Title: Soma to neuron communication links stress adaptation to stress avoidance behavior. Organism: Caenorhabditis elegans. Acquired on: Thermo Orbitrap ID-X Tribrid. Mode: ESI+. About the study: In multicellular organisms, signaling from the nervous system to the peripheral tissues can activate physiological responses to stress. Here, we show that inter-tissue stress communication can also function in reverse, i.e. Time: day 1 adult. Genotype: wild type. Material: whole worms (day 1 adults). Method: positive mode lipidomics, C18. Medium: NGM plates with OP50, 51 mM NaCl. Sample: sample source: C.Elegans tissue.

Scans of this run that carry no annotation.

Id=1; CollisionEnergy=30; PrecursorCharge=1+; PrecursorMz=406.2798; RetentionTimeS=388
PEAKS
64.4739:86
92.4194:87
97.0646:86
188.4813:100
248.3249:87
295.4119:80
330.9639:84
358.5114:89

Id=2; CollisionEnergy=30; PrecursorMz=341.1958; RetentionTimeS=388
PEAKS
52.6116:99
53.2034:89
54.1995:97
73.0664:99
100.3004:100
156.1205:88
169.0199:98
259.6528:96
309.4097:94

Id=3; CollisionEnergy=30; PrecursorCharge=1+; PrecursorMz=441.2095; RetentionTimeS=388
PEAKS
131.0081:85
147.8867:100
194.2137:86
255.1471:95

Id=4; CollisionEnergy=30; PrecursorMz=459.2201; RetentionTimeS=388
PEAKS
69.4023:91
75.6579:90
222.8558:85
257.8887:100

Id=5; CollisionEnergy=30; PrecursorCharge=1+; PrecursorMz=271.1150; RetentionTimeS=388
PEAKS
69.7142:100
78.8252:88

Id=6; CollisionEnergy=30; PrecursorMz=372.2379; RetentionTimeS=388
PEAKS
70.8878:76
88.1123:100
88.2228:64
88.8657:64
148.5991:64

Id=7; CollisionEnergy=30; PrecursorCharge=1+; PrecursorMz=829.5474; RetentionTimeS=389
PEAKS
124.9996:3
184.0733:100
185.0766:31
186.0777:19

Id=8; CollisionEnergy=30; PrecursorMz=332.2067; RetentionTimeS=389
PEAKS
68.0802:100
119.9077:98
120.7014:93
121.6774:87
145.4346:89
175.7586:82
179.6742:77

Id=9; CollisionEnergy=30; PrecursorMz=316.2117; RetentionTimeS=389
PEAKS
111.0440:100
297.8599:59
316.2080:67

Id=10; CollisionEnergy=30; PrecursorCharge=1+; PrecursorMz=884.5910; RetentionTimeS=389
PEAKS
184.0732:100
826.5458:4

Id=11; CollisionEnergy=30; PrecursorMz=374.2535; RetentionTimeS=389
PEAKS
87.9980:100
125.9281:77
175.8676:80
245.7509:81

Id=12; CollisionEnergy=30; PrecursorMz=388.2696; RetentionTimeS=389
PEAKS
55.9248:93
101.9384:91
118.9587:92
142.9744:100

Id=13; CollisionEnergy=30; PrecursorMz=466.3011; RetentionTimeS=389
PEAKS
56.1408:73
59.5112:93
71.4862:94
75.4287:100
114.9824:79
248.2067:82
334.7151:94

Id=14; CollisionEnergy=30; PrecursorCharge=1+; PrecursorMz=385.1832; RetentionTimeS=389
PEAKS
61.9012:38
97.0646:57
109.0649:51
143.0705:100
367.3312:37

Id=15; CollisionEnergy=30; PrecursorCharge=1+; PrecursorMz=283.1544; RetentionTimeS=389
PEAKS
54.8102:88
59.7336:95
66.6275:88
89.4621:94
104.8185:97
114.5738:100
115.3261:89
128.9623:87
133.5038:81
196.2990:88
273.6376:87

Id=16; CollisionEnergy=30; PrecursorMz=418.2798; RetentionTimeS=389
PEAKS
79.9446:86
88.1121:100
171.0016:81
296.7043:83

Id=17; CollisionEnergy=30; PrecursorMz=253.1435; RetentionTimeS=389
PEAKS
53.9099:96
75.3610:100
173.3361:87
182.1283:100

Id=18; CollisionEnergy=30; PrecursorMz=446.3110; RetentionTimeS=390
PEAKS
50.6420:95
53.5220:87
67.3744:95
73.0133:78
100.4550:88
136.5774:85
207.3093:100

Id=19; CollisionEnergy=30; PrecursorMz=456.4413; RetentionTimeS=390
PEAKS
50.6241:100
63.4019:81
65.6230:92
68.2234:90
140.1509:94

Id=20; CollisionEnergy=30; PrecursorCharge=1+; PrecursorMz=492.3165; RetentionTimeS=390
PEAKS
77.0146:90
84.2670:92
242.9337:100
256.4076:100

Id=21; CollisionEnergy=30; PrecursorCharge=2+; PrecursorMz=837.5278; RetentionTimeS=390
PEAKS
184.0731:100
185.0766:5
524.3139:14
525.3196:4
665.4540:20
666.4575:9
789.4419:6
790.4456:4
848.5175:9
849.5116:4

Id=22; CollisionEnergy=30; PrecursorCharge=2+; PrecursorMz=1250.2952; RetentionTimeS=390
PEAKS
184.0732:100
185.0773:4
524.3131:24
525.3249:4
665.4553:41
666.4576:10
789.4492:17
790.4559:4
826.5338:13
827.5496:3
848.5231:23
849.5291:7
1099.6924:4

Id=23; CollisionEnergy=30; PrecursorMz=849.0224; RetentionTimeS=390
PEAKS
146.9817:63
359.2579:3
487.2219:6
643.4706:5
665.4537:100
666.4572:50
789.4464:15
790.4489:8

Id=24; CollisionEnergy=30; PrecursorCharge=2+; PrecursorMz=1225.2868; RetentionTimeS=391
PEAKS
184.0733:100
341.5074:15
450.4068:16
666.4752:18
872.7169:18
1365.0233:20

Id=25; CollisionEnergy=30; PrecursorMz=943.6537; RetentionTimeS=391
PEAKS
124.9999:4
184.0730:100
300.0153:8
301.0139:5
302.0089:3
524.3097:13
525.3242:5
826.5392:7

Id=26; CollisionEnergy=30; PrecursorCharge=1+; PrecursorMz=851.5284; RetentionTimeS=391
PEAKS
102.8527:11
146.9820:65
163.1917:10
184.0729:50
489.2219:11
610.2916:12
666.4595:26
667.4636:41
668.4635:100
792.4534:16

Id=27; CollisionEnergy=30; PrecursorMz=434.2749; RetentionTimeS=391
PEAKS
52.7367:79
60.2163:82
78.5969:82
79.2924:92
139.7416:91
147.6598:76
191.1804:100
238.9999:83

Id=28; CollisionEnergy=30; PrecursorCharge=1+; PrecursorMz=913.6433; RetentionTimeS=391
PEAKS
184.0733:100
241.0486:52
355.9280:54

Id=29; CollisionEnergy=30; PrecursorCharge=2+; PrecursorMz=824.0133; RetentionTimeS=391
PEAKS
184.0730:100
298.6874:5
516.4708:5
543.2740:5
913.7781:5

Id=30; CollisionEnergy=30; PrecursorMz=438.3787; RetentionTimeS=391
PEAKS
71.6667:88
77.6597:100
79.4411:85
97.5662:92
108.9605:97
143.0569:95

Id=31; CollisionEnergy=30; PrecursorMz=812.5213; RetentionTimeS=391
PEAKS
100.3436:4
184.0731:100
192.5092:5
281.2555:6
290.7134:6

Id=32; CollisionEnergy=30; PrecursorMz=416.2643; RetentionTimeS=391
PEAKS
51.6694:85
58.8701:84
67.1063:85
84.2720:91
89.7749:87
90.7375:86
101.3371:83
283.4781:100
385.1240:91
405.3121:98

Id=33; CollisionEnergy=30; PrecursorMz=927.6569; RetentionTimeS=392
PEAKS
171.2755:46
184.0741:100
330.6939:57
442.2480:58

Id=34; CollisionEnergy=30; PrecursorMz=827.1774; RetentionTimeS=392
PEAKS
184.0733:100
185.0765:4

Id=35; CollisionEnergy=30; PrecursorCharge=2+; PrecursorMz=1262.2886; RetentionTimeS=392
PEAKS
665.4534:100
666.4577:80
667.4681:9
789.4510:32
790.4565:30
848.5193:35
849.5208:30
850.5237:9
930.8710:10
2187.3384:8
2303.3840:8

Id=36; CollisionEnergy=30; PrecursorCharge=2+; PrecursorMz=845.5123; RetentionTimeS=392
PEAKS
181.0257:8
184.0737:35
341.1783:13
342.1819:8
524.3147:100
525.3195:33
543.2871:11
864.4914:22
865.4894:19
949.4841:8
1363.7800:8

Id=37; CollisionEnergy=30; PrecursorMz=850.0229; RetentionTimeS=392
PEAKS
146.9817:56
147.9851:3
184.0737:4
487.2227:3
488.2262:3
644.4751:5
665.4540:14
666.4576:100
667.4601:25
790.4499:16
791.4519:6

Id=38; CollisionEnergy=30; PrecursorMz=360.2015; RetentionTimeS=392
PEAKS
127.5209:95
158.0220:100

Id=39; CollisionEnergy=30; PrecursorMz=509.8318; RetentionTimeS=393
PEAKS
55.9022:92
57.7105:100
190.7431:96
284.3376:92
285.1801:88

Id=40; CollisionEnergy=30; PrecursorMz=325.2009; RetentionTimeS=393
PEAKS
50.4862:72
61.7327:72
61.7740:80
92.7164:74
109.1015:81
206.1051:100
247.0038:92

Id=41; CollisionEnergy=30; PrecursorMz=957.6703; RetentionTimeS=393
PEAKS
100.0526:8
184.0732:100
288.7623:7
454.9641:8
547.1119:10
719.0881:9
726.4425:10

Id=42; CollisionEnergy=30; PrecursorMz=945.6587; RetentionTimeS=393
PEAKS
184.0733:100
258.9053:19
310.0566:15
525.3190:18
577.4237:14
698.3032:21

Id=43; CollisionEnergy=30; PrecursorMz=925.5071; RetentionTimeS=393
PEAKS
211.1425:64
331.3680:66
525.3143:100
677.5486:77

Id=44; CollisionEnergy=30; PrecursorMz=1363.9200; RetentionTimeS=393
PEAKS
184.0737:100
291.1200:24
1083.7052:24

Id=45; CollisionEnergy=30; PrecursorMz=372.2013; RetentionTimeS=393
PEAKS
58.8913:93
238.5740:100

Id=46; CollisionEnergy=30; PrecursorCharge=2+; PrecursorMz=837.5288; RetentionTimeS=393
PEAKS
184.0732:100
185.0766:7
524.3154:4
665.4573:5
666.4598:6

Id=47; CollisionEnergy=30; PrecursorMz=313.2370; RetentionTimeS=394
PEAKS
59.1872:70
67.1068:71
136.7956:86
147.3222:67
172.3869:71
192.7852:84
202.9100:71
294.8347:100

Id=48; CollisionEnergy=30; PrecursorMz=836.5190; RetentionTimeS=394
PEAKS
100.9954:11
146.9822:21
184.0733:100
213.2716:9
270.1521:10
499.8091:10
524.3168:11
653.4553:33
665.4579:25

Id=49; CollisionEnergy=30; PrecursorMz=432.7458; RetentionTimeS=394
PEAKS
97.5950:23
199.2976:24
341.1777:100

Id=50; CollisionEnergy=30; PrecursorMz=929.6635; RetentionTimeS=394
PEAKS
97.8702:70
185.0204:68
205.0142:70
232.9459:70
599.1796:79
641.2550:81
665.4562:100
754.1947:78
918.4468:70

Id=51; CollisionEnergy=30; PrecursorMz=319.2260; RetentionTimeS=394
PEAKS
51.4142:82
82.0536:83
119.7970:69
120.7258:71
131.2614:94
144.8948:100
189.3426:83
248.5931:80
273.1157:89
311.4305:82

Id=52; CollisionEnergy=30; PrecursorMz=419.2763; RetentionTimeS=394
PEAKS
74.0746:79
100.9086:100
130.6880:73
143.6815:73
163.7057:81
293.1476:88

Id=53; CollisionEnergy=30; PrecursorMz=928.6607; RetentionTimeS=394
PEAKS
135.4074:47
184.0739:100
321.6729:49
595.5027:52

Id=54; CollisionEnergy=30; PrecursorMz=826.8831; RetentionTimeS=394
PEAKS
184.0735:100
185.0767:3

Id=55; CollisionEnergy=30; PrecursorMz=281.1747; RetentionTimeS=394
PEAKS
57.2272:93
106.5525:100
115.2082:97
199.4331:79
243.8026:81
259.7268:88

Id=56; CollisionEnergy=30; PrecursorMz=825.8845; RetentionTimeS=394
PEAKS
184.0733:100

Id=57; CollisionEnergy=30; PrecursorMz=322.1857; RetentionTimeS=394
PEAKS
157.1527:100
170.8786:87
180.1085:85
257.3066:95

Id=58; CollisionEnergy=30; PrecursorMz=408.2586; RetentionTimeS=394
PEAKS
50.0444:85
53.9729:84
66.8929:84
88.0314:90
88.0959:88
102.9480:99
127.1323:88
151.0373:85
223.1382:100
276.0080:88
291.9795:90
313.7153:88
348.8130:85
392.3697:87

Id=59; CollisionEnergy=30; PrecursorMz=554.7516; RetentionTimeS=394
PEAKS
213.8776:92
291.0706:100
357.3269:83
384.2426:85
420.2517:84

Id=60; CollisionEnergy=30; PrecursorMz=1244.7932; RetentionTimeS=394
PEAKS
184.0737:100
350.4138:49
395.0323:51
483.9819:48
871.0464:46

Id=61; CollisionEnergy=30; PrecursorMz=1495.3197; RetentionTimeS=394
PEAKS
170.2999:70
296.3930:100
319.6965:77
331.8172:84
803.6154:94

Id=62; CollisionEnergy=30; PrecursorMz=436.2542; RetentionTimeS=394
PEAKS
121.0177:86
122.8489:87
136.1689:83
205.2113:100
369.2672:87

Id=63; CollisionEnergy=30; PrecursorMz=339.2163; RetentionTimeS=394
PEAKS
56.8122:90
57.2557:100
67.3909:83
85.2255:89
97.7408:97

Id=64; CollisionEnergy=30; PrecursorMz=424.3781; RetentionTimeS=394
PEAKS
61.6528:91
72.3145:93
134.9218:94
264.4420:100
330.2290:88

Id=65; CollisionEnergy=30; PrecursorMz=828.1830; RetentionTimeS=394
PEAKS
184.0733:100
185.0765:14

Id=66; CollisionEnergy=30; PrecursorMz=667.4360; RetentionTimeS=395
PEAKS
79.1373:100
359.0733:85
497.1651:94
646.7955:84

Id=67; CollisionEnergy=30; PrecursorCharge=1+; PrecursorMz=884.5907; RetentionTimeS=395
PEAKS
184.0732:100
826.5381:4

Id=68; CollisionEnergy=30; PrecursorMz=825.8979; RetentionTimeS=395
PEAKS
184.0733:100

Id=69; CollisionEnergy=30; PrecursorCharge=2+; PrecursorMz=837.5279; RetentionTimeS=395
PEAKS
184.0732:100
185.0772:14
280.3684:4
297.9217:4
324.7627:3
524.3157:4
666.4575:5
728.7703:3

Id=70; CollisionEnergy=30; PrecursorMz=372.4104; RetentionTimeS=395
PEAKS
74.8248:86
110.1425:95
135.8053:100
292.5016:94

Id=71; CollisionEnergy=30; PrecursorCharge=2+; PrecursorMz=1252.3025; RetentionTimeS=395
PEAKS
184.0732:100
185.0763:11
298.2746:8
398.8179:8
524.3176:21
665.4503:26
666.4579:26
791.4604:10
827.5389:9
1100.6781:9
1160.2653:9
1216.0409:10

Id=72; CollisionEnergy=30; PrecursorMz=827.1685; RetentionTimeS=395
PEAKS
184.0733:100
185.0766:4

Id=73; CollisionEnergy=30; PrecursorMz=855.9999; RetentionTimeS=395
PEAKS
126.9975:20
169.2139:19
184.0734:90
486.0742:22
524.3160:100
525.3189:59
526.3253:19

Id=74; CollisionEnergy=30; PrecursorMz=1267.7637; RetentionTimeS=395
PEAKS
181.0257:10
184.0731:96
198.0893:18
285.3368:9
363.9861:13
512.9790:10
524.3115:100
525.3185:15
631.8091:9
1069.0939:10

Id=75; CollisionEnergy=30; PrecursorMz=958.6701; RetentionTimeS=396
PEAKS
120.9728:15
126.9642:15
132.0402:13
184.0736:100
355.1300:14
492.1378:14
657.5213:16
910.3467:13

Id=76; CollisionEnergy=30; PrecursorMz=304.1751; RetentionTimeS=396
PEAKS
77.5662:80
149.5898:93
164.1951:91
222.0126:83
276.8024:100

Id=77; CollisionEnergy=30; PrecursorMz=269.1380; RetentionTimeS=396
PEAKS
68.9077:100
107.8428:81
152.9379:97

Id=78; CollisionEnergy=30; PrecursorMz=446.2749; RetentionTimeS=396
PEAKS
81.9878:99
103.6560:89
419.6510:100

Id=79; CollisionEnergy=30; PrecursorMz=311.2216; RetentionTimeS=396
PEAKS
75.5213:80
100.1212:89
100.8063:81
136.5829:100
151.5611:87

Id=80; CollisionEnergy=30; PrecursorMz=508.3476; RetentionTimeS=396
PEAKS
55.7076:90
57.3240:91
59.2450:81
63.4192:100
106.9634:84
121.0389:79
144.1353:97
152.7591:97
215.6134:82

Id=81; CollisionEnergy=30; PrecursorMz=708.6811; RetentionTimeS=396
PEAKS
149.9420:98
292.7361:85
310.0360:100
449.5470:83

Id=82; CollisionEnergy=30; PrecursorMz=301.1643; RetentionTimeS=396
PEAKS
51.6871:77
63.9593:71
116.4046:73
180.1055:100
229.4220:78

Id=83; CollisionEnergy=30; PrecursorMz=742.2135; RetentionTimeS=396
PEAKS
178.6272:100
184.0732:83

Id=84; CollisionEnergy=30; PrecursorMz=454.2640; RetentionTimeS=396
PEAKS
103.0872:99
137.9852:100
316.8937:93
390.8707:98

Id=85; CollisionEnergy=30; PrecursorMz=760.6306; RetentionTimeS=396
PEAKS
130.5897:94
160.2843:87
162.7874:80
184.0724:100
218.3226:99
577.4211:91
715.7891:91

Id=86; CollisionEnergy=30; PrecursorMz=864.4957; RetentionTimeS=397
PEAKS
102.9580:21
162.9559:100
282.2856:27
322.8884:24
323.0285:23
397.9333:24
437.3715:23
805.4207:59

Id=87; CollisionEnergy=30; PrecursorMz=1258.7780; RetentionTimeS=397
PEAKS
198.0891:19
291.8979:8
341.1768:13
515.6026:10
524.3151:100
525.3165:30
864.4863:28
1145.9222:10
1166.7191:16
1167.7175:13

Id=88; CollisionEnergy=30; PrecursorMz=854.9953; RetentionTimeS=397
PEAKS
120.1597:8
124.9998:11
136.1452:8
166.8753:10
184.0732:100
204.2465:9
284.0561:9
524.3144:71
525.3189:25

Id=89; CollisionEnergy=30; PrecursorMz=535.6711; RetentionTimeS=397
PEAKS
61.4056:100
141.2347:96

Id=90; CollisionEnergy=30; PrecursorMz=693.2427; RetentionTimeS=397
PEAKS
78.7206:100
95.5511:100

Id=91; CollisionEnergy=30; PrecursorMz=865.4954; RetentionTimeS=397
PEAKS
147.1146:51
162.9558:100
184.0742:67
271.7603:58
806.4276:67
